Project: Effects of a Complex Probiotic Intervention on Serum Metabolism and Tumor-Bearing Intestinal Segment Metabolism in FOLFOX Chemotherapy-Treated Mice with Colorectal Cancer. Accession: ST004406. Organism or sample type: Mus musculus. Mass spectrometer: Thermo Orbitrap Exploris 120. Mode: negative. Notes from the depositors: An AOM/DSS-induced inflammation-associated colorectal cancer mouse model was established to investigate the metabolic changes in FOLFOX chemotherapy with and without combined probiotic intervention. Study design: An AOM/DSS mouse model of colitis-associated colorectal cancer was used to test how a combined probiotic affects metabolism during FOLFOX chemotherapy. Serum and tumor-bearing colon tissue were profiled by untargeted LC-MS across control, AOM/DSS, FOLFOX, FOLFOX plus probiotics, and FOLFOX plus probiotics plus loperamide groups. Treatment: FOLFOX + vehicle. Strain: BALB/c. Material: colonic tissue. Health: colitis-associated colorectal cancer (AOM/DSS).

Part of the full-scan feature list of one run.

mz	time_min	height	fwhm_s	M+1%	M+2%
410.086	1.24	3.7e5	3	-	-
229.047	1.24	2.5e5	3	-	-
223.976	1.24	1.6e5	5	-	-
155.865	1.24	1.0e5	11	-	-
339.209	1.24	1.0e5	9	-	-
223.996	1.25	9.1e5	5	-	-
259.021	1.25	6.5e5	5	-	-
155.910	1.25	5.9e5	3	-	-
172.004	1.25	4.9e5	3	-	-
92.025	1.25	4.7e5	5	-	-
157.908	1.25	4.6e5	5	-	-
321.093	1.25	4.4e5	3	-	-
128.892	1.25	4.3e5	4	-	-
130.889	1.25	4.2e5	5	-	-
279.011	1.25	3.7e5	3	-	-
199.001	1.25	3.5e5	5	-	-
144.869	1.25	3.4e5	5	-	-
254.068	1.25	3.3e5	7	-	-
329.189	1.25	3.0e5	3	-	-
206.042	1.25	2.9e5	7	-	-
361.200	1.25	2.8e5	4	-	-
211.985	1.25	2.7e5	5	-	-
261.018	1.25	2.5e5	5	-	-
153.997	1.25	2.4e5	3	-	-
243.027	1.25	2.1e5	5	-	-
164.839	1.25	2.0e5	8	-	-
245.077	1.25	1.9e5	9	-	-
216.017	1.25	1.6e5	7	-	-
231.008	1.25	1.5e5	7	-	-
387.192	1.25	1.4e5	5	-	-
132.886	1.25	1.2e5	5	-	-
166.835	1.25	1.1e5	5	-	-
214.996	1.25	1.1e5	4	-	-
182.929	1.26	8.6e5	11	13	46
131.071	1.26	8.5e5	3	-	-
137.986	1.26	7.9e5	22	-	-
96.922	1.26	7.9e5	5	-	-
295.049	1.26	7.5e5	3	-	-
479.276	1.26	7.4e5	14	-	-
320.869	1.26	6.0e5	3	-	-
112.895	1.26	5.8e5	5	-	-
257.067	1.26	5.7e5	19	-	-
163.840	1.26	5.3e5	9	-	-
304.062	1.26	5.0e5	4	-	-
311.023	1.26	4.9e5	3	-	-
282.895	1.26	4.8e5	4	-	-
306.892	1.26	4.8e5	4	-	-
597.302	1.26	4.6e5	5	29	-
161.009	1.26	4.5e5	9	-	-
183.015	1.26	4.1e5	13	-	-
284.892	1.26	3.9e5	3	-	-
140.986	1.26	3.7e5	8	-	-
277.155	1.26	3.5e5	5	-	-
198.017	1.26	3.5e5	8	-	-
149.045	1.26	3.4e5	6	-	-
816.529	1.26	3.4e5	5	43	-
844.559	1.26	3.4e5	6	60	43
356.074	1.26	3.3e5	3	-	-
252.945	1.26	3.3e5	5	-	-
166.860	1.26	3.2e5	5	-	-
792.528	1.26	3.2e5	7	63	-
276.028	1.26	3.2e5	7	-	-
367.044	1.26	3.1e5	3	-	-
205.028	1.26	3.0e5	13	-	-
248.034	1.26	2.8e5	9	-	-
211.000	1.26	2.8e5	28	-	-
244.939	1.26	2.7e5	3	-	-
820.558	1.26	2.7e5	9	-	-
297.046	1.26	2.7e5	3	-	-
124.971	1.26	2.6e5	9	-	-
818.542	1.26	2.4e5	6	-	-
279.017	1.26	2.3e5	5	-	-
258.054	1.26	2.2e5	7	-	-
246.937	1.26	2.2e5	3	-	-
261.054	1.26	2.1e5	6	-	-
366.012	1.26	2.1e5	4	-	-
322.866	1.26	2.1e5	3	-	-
272.034	1.26	2.1e5	5	-	-
211.108	1.26	1.7e5	11	-	-
231.077	1.26	1.6e5	18	-	-
167.834	1.26	1.6e5	9	-	-
499.244	1.26	1.5e5	8	-	-
160.025	1.26	1.4e5	15	-	-
199.037	1.26	1.3e5	6	-	-
365.014	1.26	1.3e5	4	-	-
748.525	1.26	1.3e5	14	-	-
746.510	1.26	1.3e5	21	-	-
472.245	1.26	1.2e5	17	-	-
90.027	1.26	1.2e5	23	-	-
270.915	1.26	1.1e5	3	-	-
523.244	1.26	1.1e5	4	-	-
842.543	1.26	1.1e5	4	-	-
200.998	1.26	1.0e5	6	-	-
243.052	1.26	1.0e5	3	-	-
121.971	1.26	9.8e4	3	-	-
286.057	1.26	9.7e4	9	-	-
595.287	1.26	9.3e4	5	-	-
750.541	1.26	8.5e4	11	-	-
266.921	1.27	6.9e5	5	-	-
135.894	1.27	6.9e5	11	-	-
